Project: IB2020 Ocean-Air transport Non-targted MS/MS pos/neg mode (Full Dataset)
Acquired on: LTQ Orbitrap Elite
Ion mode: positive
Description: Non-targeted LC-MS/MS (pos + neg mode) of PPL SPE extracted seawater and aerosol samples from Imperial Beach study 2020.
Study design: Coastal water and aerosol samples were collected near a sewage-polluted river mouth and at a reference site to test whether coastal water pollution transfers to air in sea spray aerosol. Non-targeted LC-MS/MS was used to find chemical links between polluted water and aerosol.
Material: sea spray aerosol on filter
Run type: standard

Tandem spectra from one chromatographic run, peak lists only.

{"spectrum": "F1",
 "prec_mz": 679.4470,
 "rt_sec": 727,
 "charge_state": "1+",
 "peaks": [[679.4559,23],[661.4278,14],[605.3745,46],[588.1103,6],[574.0258,7],[567.3173,19],[551.3219,7],[549.3110,100],[511.2585,60],[495.2634,42],[493.2477,54],[459.3534,6],[439.2012,20],[437.1819,9],[398.2610,10],[186.1370,6],[185.0277,7],[74.9831,7]]}

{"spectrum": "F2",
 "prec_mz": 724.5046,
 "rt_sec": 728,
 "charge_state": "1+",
 "peaks": [[658.7822,5],[648.3505,5],[623.3846,39],[605.3665,17],[567.3216,90],[551.3250,14],[549.3057,5],[534.8060,7],[529.2642,8],[529.1010,6],[511.2592,100],[495.2653,43],[493.2486,10],[463.3758,5],[455.1938,9],[439.2002,18],[416.6526,5],[301.8929,5]]}

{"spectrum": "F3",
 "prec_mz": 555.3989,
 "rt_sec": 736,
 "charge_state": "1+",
 "peaks": [[315.1765,100],[314.1832,50],[313.1798,33],[263.1969,8]]}

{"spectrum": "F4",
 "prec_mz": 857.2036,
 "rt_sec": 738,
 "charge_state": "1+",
 "peaks": [[857.2028,100],[698.5722,2],[525.0118,2],[321.2447,2],[157.0733,2],[134.0251,2],[113.0134,2],[99.9267,2],[96.9312,2],[52.8942,2]]}

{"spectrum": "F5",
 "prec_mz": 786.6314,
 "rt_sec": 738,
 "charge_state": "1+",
 "peaks": [[644.4958,34],[628.5009,58],[584.4733,13],[556.4445,16],[542.4273,18],[528.4111,56],[457.3751,100],[430.3022,26],[416.2870,38],[390.2726,19],[363.2242,69],[362.2404,39],[348.2252,13],[347.2295,60],[325.1597,15],[320.1935,17],[306.1780,84],[235.1413,13]]}

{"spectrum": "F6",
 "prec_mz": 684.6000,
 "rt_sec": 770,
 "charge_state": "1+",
 "peaks": [[684.5996,100],[458.3785,5],[457.3753,20],[404.3317,5],[403.3286,26]]}

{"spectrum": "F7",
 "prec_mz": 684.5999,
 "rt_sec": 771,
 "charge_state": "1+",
 "peaks": [[684.5998,100],[674.8581,1],[652.1460,1],[643.1720,1],[628.6365,1],[458.3792,1],[457.3755,20],[404.3337,2],[403.3283,24],[293.7142,1],[256.0862,1],[198.8964,1],[182.0618,1],[156.0121,1],[117.9225,1],[105.1289,1]]}

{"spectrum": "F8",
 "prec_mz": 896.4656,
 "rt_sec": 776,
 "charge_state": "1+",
 "peaks": [[736.6053,14],[734.6147,100],[718.6679,5],[457.3722,17],[455.3563,21],[453.3435,25],[402.0792,5],[378.0959,6],[331.0564,7],[323.7589,6],[299.3599,6],[250.9324,6],[198.9016,6],[177.0580,5],[144.1176,5],[125.9224,6],[106.8828,5],[58.9918,5]]}

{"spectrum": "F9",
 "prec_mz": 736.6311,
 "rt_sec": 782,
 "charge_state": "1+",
 "peaks": [[736.6300,100],[458.3779,10],[457.3748,36],[456.3622,10],[455.3592,34]]}

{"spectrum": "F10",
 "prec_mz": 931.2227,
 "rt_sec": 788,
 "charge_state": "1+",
 "peaks": [[931.2209,100],[741.5073,3],[649.1649,4],[628.4639,4],[526.7177,5],[496.4576,3],[494.0657,4],[395.1830,3],[391.9389,3],[370.4405,4],[255.9782,3],[81.1015,3],[72.8873,3],[61.0025,3]]}

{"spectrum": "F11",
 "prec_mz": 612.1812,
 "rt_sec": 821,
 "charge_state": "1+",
 "peaks": [[420.9921,18],[375.0767,16],[373.0789,11],[357.0669,100],[356.0695,35],[355.0688,56],[303.0195,12],[301.0584,29],[300.0611,15],[299.0609,38],[287.0091,13],[285.0084,18],[241.0914,24],[240.0950,16],[239.0943,54],[167.0549,28],[114.0731,9],[91.0569,35]]}

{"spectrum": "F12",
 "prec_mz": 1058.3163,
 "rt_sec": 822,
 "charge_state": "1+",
 "peaks": [[816.5428,4],[814.5318,3],[736.6249,15],[734.6149,100],[455.3594,28]]}

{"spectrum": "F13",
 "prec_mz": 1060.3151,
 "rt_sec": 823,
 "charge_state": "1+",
 "peaks": [[816.5295,4],[736.6230,29],[734.6144,100],[457.3685,4],[456.3605,3],[455.3590,31]]}

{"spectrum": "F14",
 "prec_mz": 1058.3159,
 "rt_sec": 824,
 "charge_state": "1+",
 "peaks": [[814.5349,6],[736.6248,14],[734.6146,100],[457.3732,3],[455.3589,30]]}

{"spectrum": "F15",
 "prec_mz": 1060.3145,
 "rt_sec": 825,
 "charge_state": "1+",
 "peaks": [[816.5333,6],[736.6240,24],[734.6144,100],[455.3594,29]]}

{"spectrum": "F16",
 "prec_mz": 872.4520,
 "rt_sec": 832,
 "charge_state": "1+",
 "peaks": [[852.2576,3],[712.6151,10],[710.6150,100],[538.2888,3],[457.3631,3],[455.3587,23],[431.3604,22],[275.0666,3],[98.1268,3],[88.1141,3],[77.1021,3]]}

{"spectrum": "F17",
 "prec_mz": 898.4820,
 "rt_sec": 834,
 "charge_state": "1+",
 "peaks": [[738.6385,10],[736.6301,100],[457.3748,27],[455.3592,24]]}

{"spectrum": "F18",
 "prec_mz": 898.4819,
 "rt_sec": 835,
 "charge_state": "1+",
 "peaks": [[738.6403,9],[737.6330,19],[736.7425,3],[736.6306,100],[458.3786,3],[457.3750,22],[455.3599,19]]}

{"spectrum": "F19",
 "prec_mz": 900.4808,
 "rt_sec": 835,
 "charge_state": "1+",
 "peaks": [[818.5434,4],[738.6370,30],[736.6297,100],[457.3742,25],[455.3601,23]]}

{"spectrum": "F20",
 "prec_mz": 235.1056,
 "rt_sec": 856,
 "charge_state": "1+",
 "peaks": [[235.1058,100],[226.8936,2],[211.9270,2],[151.0386,48],[111.0531,16]]}

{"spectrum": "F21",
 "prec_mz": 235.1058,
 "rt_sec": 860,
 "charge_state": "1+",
 "peaks": [[235.1059,100],[226.8932,2],[211.9262,2],[151.0386,47],[111.0532,18]]}

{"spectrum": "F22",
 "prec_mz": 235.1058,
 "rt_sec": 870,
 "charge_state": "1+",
 "peaks": [[235.1059,100],[151.0386,45],[111.0532,16]]}

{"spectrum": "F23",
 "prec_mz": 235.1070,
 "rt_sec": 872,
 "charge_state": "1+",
 "peaks": [[235.1058,100],[211.9278,1],[151.0385,43],[111.0532,16]]}

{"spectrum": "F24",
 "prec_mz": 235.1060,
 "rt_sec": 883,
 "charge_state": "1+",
 "peaks": [[235.1059,100],[217.1222,2],[151.0386,43],[111.0532,17]]}

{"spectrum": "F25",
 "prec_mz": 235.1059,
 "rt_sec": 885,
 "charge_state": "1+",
 "peaks": [[235.1059,100],[151.0386,49],[111.0532,15]]}

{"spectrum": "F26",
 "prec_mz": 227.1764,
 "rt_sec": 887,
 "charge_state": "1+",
 "peaks": [[227.1750,100],[209.1644,41],[123.0796,2],[100.1117,67]]}

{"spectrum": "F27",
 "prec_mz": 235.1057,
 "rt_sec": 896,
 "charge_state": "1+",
 "peaks": [[235.1058,100],[151.0385,47],[111.0531,16]]}

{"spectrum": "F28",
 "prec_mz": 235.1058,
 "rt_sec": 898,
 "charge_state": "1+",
 "peaks": [[235.1060,100],[151.0386,49],[111.0532,18]]}

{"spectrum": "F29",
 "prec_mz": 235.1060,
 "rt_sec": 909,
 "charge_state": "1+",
 "peaks": [[235.1058,100],[217.1225,2],[151.0385,48],[111.0532,16]]}

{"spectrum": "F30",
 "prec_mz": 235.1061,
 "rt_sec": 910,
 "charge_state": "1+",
 "peaks": [[235.1057,100],[217.0848,2],[193.1202,2],[151.0386,47],[111.0532,14]]}

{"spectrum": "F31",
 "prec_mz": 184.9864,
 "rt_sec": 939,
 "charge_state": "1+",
 "peaks": [[177.0398,43],[137.0276,55],[132.9658,100],[99.0552,47],[82.0437,46],[63.9910,43],[57.9554,41],[55.9741,39]]}
